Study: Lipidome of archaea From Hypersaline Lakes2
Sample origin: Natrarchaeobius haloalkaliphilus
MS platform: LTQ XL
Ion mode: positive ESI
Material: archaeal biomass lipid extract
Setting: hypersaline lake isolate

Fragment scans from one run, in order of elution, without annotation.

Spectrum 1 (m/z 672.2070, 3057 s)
177.1402 103
251.7153 141
265.1640 85
273.7096 107
295.7155 171
309.3802 65
326.3633 47
327.2906 54
355.0508 140
360.9378 43
376.7762 128
383.3521 77
398.6559 129
441.4263 46
449.1730 41
503.5113 44
515.7380 96
525.2045 45
538.3807 136
547.0363 999
548.0744 49
618.6650 100
628.0612 298
638.5535 47
641.0098 97
647.2050 44
649.9728 205
650.9422 61
652.5983 77

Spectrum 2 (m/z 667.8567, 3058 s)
177.1488 72
221.2182 82
229.8031 64
251.7238 62
265.1427 47
273.8397 102
309.3193 42
313.3121 62
319.9482 63
341.9750 110
357.3571 71
363.9963 102
385.7546 62
386.4641 50
407.9555 64
524.7376 41
547.1472 400
548.0309 79
615.0215 80
615.7386 73
637.2059 141
649.1251 56
650.2188 67
659.1996 999
660.2396 70

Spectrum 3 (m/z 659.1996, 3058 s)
133.0802 59
221.1246 223
243.2158 57
251.7412 228
265.3205 67
273.7281 111
282.1902 69
294.8026 49
300.2908 50
309.2655 57
313.3862 168
317.8140 66
319.9091 71
341.6886 226
357.1931 116
363.8551 212
386.0269 129
388.4239 54
408.1414 50
429.7319 64
449.9862 82
517.7944 52
524.4108 63
533.5959 51
538.5190 144
547.0883 999
547.9444 83
549.0881 47
568.6505 63
571.0291 47
573.4084 47
593.2620 85
606.1474 48
615.0675 200
635.3970 129
637.1297 177

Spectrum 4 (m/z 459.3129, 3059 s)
131.1676 48
133.0598 999
175.2184 73
177.1688 799
221.1648 411
223.2430 49
239.1674 74
265.2141 363
266.2273 41
283.2342 115
309.2530 277
327.3243 115
353.3116 266
354.3290 57
371.2808 500
372.3124 85
397.3472 69
415.3573 448
416.3103 83
423.2898 60
441.2794 230

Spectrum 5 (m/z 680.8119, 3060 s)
177.1004 86
221.2436 72
251.7446 89
265.1746 56
273.8178 73
295.8923 90
309.2413 51
317.7476 44
339.3334 74
353.2997 46
354.8062 53
376.9716 92
383.3893 90
398.9929 77
538.6782 42
547.0822 527
548.0200 71
628.0942 66
628.8067 48
649.9621 67
650.7623 68
663.6298 105
672.2249 999
673.1015 88

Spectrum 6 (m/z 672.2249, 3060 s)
177.2149 116
199.1974 139
221.2619 263
229.7448 78
273.7127 381
274.9067 64
282.2700 121
327.3939 69
340.4054 132
353.2697 197
354.9104 190
372.3067 75
376.9565 264
383.2435 315
384.3404 64
397.3882 142
398.9198 219
419.4540 65
427.2243 73
441.9408 77
445.5034 106
458.4336 69
472.0121 115
503.4861 75
530.8143 71
538.3756 136
546.8543 999
547.5471 380
548.1623 60
550.4767 157
562.1946 158
594.4623 72
606.6644 60
612.6052 92
628.0354 286
650.2550 301

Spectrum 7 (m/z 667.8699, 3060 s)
177.1441 78
221.2759 95
229.7834 80
251.8735 97
265.1702 60
273.8011 104
309.2214 48
313.3112 71
317.7623 60
319.9867 63
342.0211 133
357.2924 98
363.7635 75
364.4178 57
385.7452 80
386.4549 50
407.8986 72
430.0960 44
538.6946 61
547.1546 469
548.1205 69
615.2445 137
636.9969 73
637.6135 71
650.1376 97
651.2019 67
659.1735 999
660.1675 49

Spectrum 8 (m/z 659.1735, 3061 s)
177.1295 153
199.2156 102
199.8314 168
219.1994 82
221.1848 320
229.8169 248
243.1456 222
251.7378 404
265.2010 165
283.2763 85
295.8670 419
309.1533 99
317.8199 155
319.6748 183
339.7468 100
341.7779 688
353.2672 124
357.2084 146
363.7650 599
364.8040 120
385.7970 257
397.3979 89
407.6769 155
449.9954 91
480.4624 113
502.8557 89
524.4706 146
525.2073 100
538.4429 311
546.8232 999
547.5944 501
561.7698 156
608.5366 86
615.3057 355
635.7578 87
636.9115 450

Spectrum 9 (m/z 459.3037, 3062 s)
131.1177 53
133.1107 999
175.1466 78
177.1818 726
178.1819 55
221.1182 330
222.1185 48
223.2234 46
265.2243 321
283.1764 95
309.1958 292
327.2768 126
353.2764 273
354.4029 50
371.3125 508
372.2897 54
397.3309 94
415.3833 436
416.3233 64
423.1824 98
441.3797 206
442.3203 42

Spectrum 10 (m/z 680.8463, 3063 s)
207.8008 52
221.1851 123
243.2751 52
251.7515 118
265.3124 73
273.7963 132
296.0803 79
309.2481 60
317.8497 51
339.3448 86
353.3161 57
354.7009 59
376.9726 129
383.3952 82
398.6889 90
420.9601 60
427.7458 46
472.1987 43
515.7414 41
546.9235 461
547.6893 312
606.2443 43
628.3184 199
650.2855 159
652.4103 48
663.5685 223
671.9911 999
672.6821 442

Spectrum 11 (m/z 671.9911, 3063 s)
177.1187 93
221.0999 142
221.7839 42
282.2438 78
307.3622 56
309.2010 79
339.2516 76
353.4177 69
354.8836 115
376.8153 167
383.2592 51
383.9064 80
397.2452 86
398.2976 140
420.7947 46
427.4101 74
459.4638 43
485.6659 44
493.8642 41
503.0407 111
509.0586 51
538.7263 193
546.8751 999
547.6322 124
574.8797 76
603.5905 56
606.3936 53
618.9400 48
627.9967 140
641.4500 53
647.3257 108
650.2952 66

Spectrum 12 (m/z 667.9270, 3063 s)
177.2076 62
221.1134 62
229.8843 71
251.7742 95
265.1856 59
295.8107 69
309.3352 41
313.3465 66
317.7882 54
319.9408 42
341.9516 91
357.2784 79
363.8236 71
386.0020 89
407.9437 63
547.1655 421
548.1756 52
615.2097 112
637.0056 59
637.6741 62
649.1730 56
650.3773 66
659.1813 999
660.2384 64

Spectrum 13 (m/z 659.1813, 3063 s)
221.2722 196
223.1457 69
243.1327 71
265.2813 84
295.8247 107
309.3287 67
317.7694 132
319.7113 107
326.2603 89
330.0485 56
341.7923 194
353.2058 58
357.2516 150
361.8490 56
363.8340 320
386.0691 206
408.0222 118
451.8512 51
471.3506 53
480.4546 44
518.0223 47
524.8687 65
538.4745 95
539.1458 86
547.0867 999
548.1862 62
593.4454 95
606.1662 53
615.0739 108
621.3964 59
635.7104 50
636.9277 280
637.7534 65
649.1347 40
650.5264 70

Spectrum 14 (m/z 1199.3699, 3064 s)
418.3478 68
621.7194 52
730.9768 88
784.8638 54
785.7375 86
786.7502 99
842.0909 119
843.1420 136
887.7543 68
888.7001 161
898.5255 137
899.4995 69
954.3649 55
955.4653 66
987.4830 173
988.6402 45
1073.8862 53
1088.9146 335
1089.7281 99
1091.7581 46
1108.5972 999
1109.8464 80
1117.4841 50
1128.6796 64
1145.8190 73
1150.1024 56
1161.7548 233
1162.9683 131
1163.6909 128
1164.8302 67
1179.4358 218
1181.0039 70
1181.7822 63
1183.5079 88
1190.4553 82
1196.8596 45

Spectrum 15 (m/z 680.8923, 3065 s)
221.1494 64
229.7566 67
251.8297 108
265.2497 50
273.8643 97
309.2028 43
339.4059 74
354.7238 63
377.0298 92
383.4508 76
399.0226 92
421.0119 41
494.0241 41
538.2361 45
546.8424 302
547.5557 309
627.9117 62
628.6459 53
649.9847 61
650.7678 67
663.6165 146
672.1602 999
673.2164 96

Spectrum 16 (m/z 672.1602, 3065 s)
199.2199 68
229.8033 108
252.2126 62
265.2981 64
272.8353 75
273.8329 256
282.3264 89
283.2116 72
295.7149 245
309.1907 175
326.2825 112
354.7157 132
376.8053 205
383.4360 117
397.7154 110
398.9163 266
445.5237 93
503.1352 98
506.3876 64
525.4082 96
530.9316 70
538.6207 184
546.9700 999
547.6984 83
550.5678 84
552.6260 73
559.4429 90
573.8657 168
603.1402 67
606.0554 68
627.9588 173
628.7684 74
648.4918 63
649.9239 315
650.8152 147
652.4417 84

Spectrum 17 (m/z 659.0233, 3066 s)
199.2567 151
229.7555 165
265.2917 154
273.7522 277
282.3285 69
295.6861 130
309.2025 104
313.3197 119
317.8521 130
319.7092 193
320.3333 50
341.8933 325
353.4145 105
357.3494 313
363.7678 279
370.4095 47
385.8632 211
408.0298 111
474.0042 54
489.4073 64
503.0437 66
524.7355 126
533.4899 56
538.2278 99
546.8514 999
547.6702 204
564.3444 84
568.5570 68
571.2925 92
593.1057 141
606.0161 121
615.0558 241
615.7068 78
622.4684 71
635.4798 50
637.1508 204

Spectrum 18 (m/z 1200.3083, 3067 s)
888.5592 159
889.6334 77
987.6234 84
1036.8630 45
1073.0942 120
1088.6890 365
1089.6685 158
1108.1975 399
1108.8794 999
1109.7584 84
1161.9395 43
1165.9993 45
1179.8247 68
1180.8842 74
1182.1510 162

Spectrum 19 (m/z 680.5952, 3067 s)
177.1842 148
221.0919 148
229.8163 171
252.2435 59
265.2347 102
273.7743 169
282.3012 50
309.3048 68
317.8454 99
353.4119 80
354.6931 107
377.0070 203
383.3555 114
397.4201 46
398.8873 192
420.9209 132
427.8176 67
464.9243 56
471.5699 43
538.1874 101
546.8818 695
547.6445 387
548.5446 48
552.6097 53
574.9257 50
628.2408 214
629.0690 58
647.2855 64
650.0639 156
650.8460 101
652.5739 43
662.8946 60
663.6313 212
671.9333 999
672.6066 319
673.2533 89

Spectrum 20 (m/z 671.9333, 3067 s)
177.1709 45
221.1952 207
229.7793 61
265.2715 134
273.8466 91
295.7131 90
326.3502 50
332.8361 57
339.3413 93
354.7907 152
360.7370 49
376.7912 139
397.4282 57
399.2207 83
420.8519 106
449.9066 61
489.6575 45
502.8594 72
515.5460 43
538.4872 126
547.0042 999
550.5928 44
605.8967 77
619.2256 57
628.0942 146
629.2451 46
647.4802 103
648.9694 43
649.8636 77

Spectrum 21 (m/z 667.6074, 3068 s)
177.0894 97
221.2672 114
229.8224 88
251.8592 147
265.1541 71
273.8905 111
282.2710 41
295.8018 128
309.2195 48
313.2983 85
319.7307 72
341.9512 143
353.3283 57
357.3493 88
363.9694 155
385.8405 113
407.6827 77
471.8087 42
524.6442 61
538.5292 86
547.1173 579
548.0460 82
593.1161 44
615.0195 138
615.7868 78
637.1882 191
649.1783 51
649.9258 44
650.8043 97
659.1786 999
660.2229 74

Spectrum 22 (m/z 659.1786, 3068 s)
155.8532 72
177.1882 112
221.0930 196
243.2995 57
309.2697 92
313.3377 52
319.8160 179
326.3851 53
341.9484 324
353.1623 42
357.3938 132
363.8510 276
385.8971 230
451.7926 47
474.2750 45
494.8603 45
503.8810 46
517.9382 44
524.5248 70
525.4662 46
534.2393 50
538.3491 85
546.9761 999
548.0054 60
571.1389 68
577.5015 75
584.0328 66
605.7858 51
615.3589 155
637.1823 196

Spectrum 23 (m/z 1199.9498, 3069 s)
406.3320 43
520.5865 45
786.0222 43
841.6252 49
843.0072 42
888.6604 252
889.6822 96
987.6006 68
988.7375 41
1036.5034 44
1037.7493 56
1073.2356 178
1088.2141 44
1088.8286 447
1089.7173 211
1108.1584 305
1108.8484 999
1109.8110 57
1110.4539 49
1161.8167 108
1163.2196 49
1163.9944 59
1164.8469 57
1165.8416 55
1179.8804 139
1180.8673 101
1182.3047 233
1183.2538 77
1198.4165 40

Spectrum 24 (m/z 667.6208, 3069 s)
177.1800 103
221.2179 100
229.8193 101
251.7212 130
265.1592 93
273.7380 93
282.3199 45
295.6819 99
309.2006 76
313.2435 122
319.9466 112
326.2767 51
342.0236 216
353.2018 45
357.2865 140
363.7014 168
385.8015 107
407.7513 109
429.8287 58
471.8477 51
516.1415 46
524.8101 63
547.1127 743
548.0292 118
561.8390 52
593.2508 44
606.0826 59
615.2512 250
637.2583 205
638.2599 57
649.2858 96
650.3145 147
651.1944 86
652.5803 47
658.9937 999
659.6939 431

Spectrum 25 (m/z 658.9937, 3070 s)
229.8019 126
251.8134 177
273.7836 185
287.2808 46
295.7873 111
309.3548 69
313.1029 131
317.9403 44
319.8657 47
342.0864 174
353.3107 117
363.7958 220
397.4065 90
407.7609 72
429.8316 64
473.7352 57
524.8449 77
538.7870 145
547.1204 999
593.0156 69
615.1398 177
616.1160 46
637.1542 182

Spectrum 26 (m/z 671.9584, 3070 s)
199.2242 86
221.0066 79
229.7715 192
265.3221 156
273.7353 74
295.7870 53
309.2010 93
309.9117 104
310.8319 50
318.2451 77
339.3545 118
353.2754 87
354.9048 227
355.8749 48
376.9551 139
383.3184 91
398.0264 46
398.8358 134
427.0873 46
471.9233 86
502.8759 59
503.7707 43
506.3483 84
538.5264 85
540.1628 44
547.1552 999
550.5318 48
562.0433 41
574.2625 43
575.0663 57
606.1058 89
608.6096 78
627.8358 164
649.8489 155
650.8694 57
652.4878 78

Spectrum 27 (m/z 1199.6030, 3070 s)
732.5392 50
733.5100 61
787.2299 76
842.4999 69
843.2200 78
888.7426 83
889.7159 102
898.3389 141
899.1314 124
968.4055 45
987.8439 80
1036.8926 60
1037.7618 42
1073.4253 177
1088.6844 236
1089.7491 245
1108.7415 999
1109.7847 46
1145.9457 123
1153.0939 52
1153.9056 44
1161.4238 102
1163.0256 47
1163.8826 74
1165.8730 73
1178.0195 61
1179.8029 252
1180.9430 140
1182.4034 349
1183.6069 90

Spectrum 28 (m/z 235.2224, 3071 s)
199.0974 170
216.1488 40
217.1285 999

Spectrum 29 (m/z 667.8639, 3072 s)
177.1534 58
221.1648 80
265.3209 50
273.7848 87
309.1667 45
313.3677 69
319.7554 41
341.7586 85
357.2733 80
364.0034 109
386.0277 93
407.6769 41
538.6562 41
546.8436 259
547.5972 216
615.0203 85
615.7871 75
637.2323 95
650.5095 59
659.1962 999
660.1148 64

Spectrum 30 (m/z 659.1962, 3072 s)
133.0638 49
177.1524 117
221.1570 183
229.8481 236
251.8980 167
265.1602 103
273.7796 207
309.2610 128
313.3271 190
317.8287 55
319.6797 75
326.1500 57
341.7606 264
353.2659 66
356.8224 54
358.2827 51
363.9274 124
385.7691 251
405.7959 51
407.7198 164
441.3656 65
451.5393 56
480.7827 183
507.4391 56
524.8664 77
538.3699 76
547.0421 999
548.8957 70
577.1629 70
606.0047 49
615.3549 116
616.1099 71
621.5489 86
636.9570 348
637.5950 67
640.6828 49

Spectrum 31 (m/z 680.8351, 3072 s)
177.1145 67
221.2515 78
229.7731 87
265.2828 60
273.8188 75
295.8227 85
309.3142 49
354.7751 53
376.9836 118
399.0506 78
471.6701 43
546.9056 325
547.6330 203
628.2903 113
649.8613 77
650.7254 75
663.6115 194
670.9959 44
672.1715 999
673.1671 96

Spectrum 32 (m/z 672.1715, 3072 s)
177.1584 103
199.1163 47
207.8096 68
221.1534 208
229.7485 139
251.7212 167
273.7528 256
295.6974 103
309.2306 81
339.2262 64
353.2787 76
354.7549 180
376.6880 247
377.2887 46
382.3690 54
383.3419 94
397.9507 52
399.0298 89
427.7989 62
442.0231 67
442.8318 43
493.9306 45
503.0422 75
506.5056 77
515.6968 68
538.2894 92
539.1406 60
547.0513 999
548.0198 77
606.1209 58
618.8050 100
627.9971 217
647.4129 74
650.1313 133
652.3748 71
661.4644 94

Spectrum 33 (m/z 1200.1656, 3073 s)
888.6509 143
889.7784 63
987.7051 71
988.7852 55
1073.1824 151
1088.6580 263
1089.7765 176
1108.6743 999
1109.9556 51
1179.9493 79
1182.1788 130

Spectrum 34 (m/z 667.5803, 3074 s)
177.1700 97
221.2006 79
251.8328 161
265.2007 81
273.8176 107
282.3452 40
309.2181 52
313.3829 81
317.6807 45
319.9015 63
341.9836 144
357.3152 116
364.0789 140
385.7963 110
407.7198 74
429.7164 59
517.5945 50
547.0932 689
547.9540 68
593.2239 47
605.9545 45
615.0547 119
615.7817 73
637.1695 173
649.8208 65
650.7953 97
659.2089 999
660.0850 79

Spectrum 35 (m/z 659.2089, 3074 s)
177.1329 110
230.1885 71
250.8176 72
265.2921 114
295.7613 120
309.3411 77
313.2759 59
320.3384 87
326.2473 91
341.9669 584
357.3377 119
358.3374 65
362.0875 71
363.7666 179
385.9497 205
397.2601 68
407.8007 138
428.4854 131
429.8369 157
451.6845 115
495.6541 115
503.3472 83
517.5687 79
524.7537 100
538.6161 183
546.9589 999
547.6822 279
573.4252 60
577.2802 158
584.0762 74
606.6084 59
612.6253 61
615.0643 138
637.0568 252
638.0394 62
652.7194 60

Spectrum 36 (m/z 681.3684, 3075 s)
177.1136 40
221.2222 47
229.7389 48
273.7008 74
295.7579 82
317.8762 45
354.7682 58
377.0642 55
383.3913 41
399.0343 50
546.8698 193
547.5217 115
548.1686 51
628.2732 76
650.2661 77
663.4654 123
671.2001 77
672.2161 999
673.2249 141

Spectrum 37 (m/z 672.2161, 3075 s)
177.1009 119
221.2576 321
243.2594 174
251.7726 350
265.0369 144
273.8886 105
295.1889 138
295.8246 194
309.3150 106
326.2736 56
327.3539 79
333.0954 78
339.4189 114
354.8453 261
361.7978 64
376.8628 188
382.9211 74
397.4467 49
398.8802 225
503.1096 81
520.4989 78
538.0237 89
546.8171 999
547.5228 358
550.3940 83
552.6617 64
562.8078 61
575.0825 79
584.1625 65
603.5579 76
606.2884 58
627.1512 59
627.9865 271
628.8183 80
647.3957 139
650.0466 332

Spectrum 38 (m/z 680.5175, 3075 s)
177.0902 117
207.8091 64
221.2050 147
229.7936 147
251.8546 171
265.1723 111
273.8215 114
309.2302 46
353.3383 55
354.9944 95
376.9035 63
383.2478 107
398.6661 124
399.4474 98
420.6834 58
421.5102 64
443.0554 66
506.4313 45
508.8992 43
530.7338 59
538.5927 48
547.1342 928
548.1546 97
550.7170 41
628.2021 150
650.1581 187
652.5115 44
663.3698 287
664.2900 71
671.2219 86
672.2228 999
673.1039 80

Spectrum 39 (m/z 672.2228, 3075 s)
177.0265 44
221.1023 64
229.8102 109
251.8948 101
265.2556 45
273.6942 163
282.3499 40
295.7268 184
317.7715 51
354.9810 44
376.8810 87
383.1349 57
399.3099 49
441.7918 43
538.4279 94
547.1060 999
605.7980 57
615.7620 43
628.1088 114
650.0579 201
660.9747 41

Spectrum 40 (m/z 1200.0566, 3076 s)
888.5517 137
889.7306 45
987.6724 70
1036.8293 41
1073.2772 60
1088.6794 266
1089.7102 138
1108.6072 999
1109.5853 124
1179.7625 95
1180.8174 45
1182.2312 189
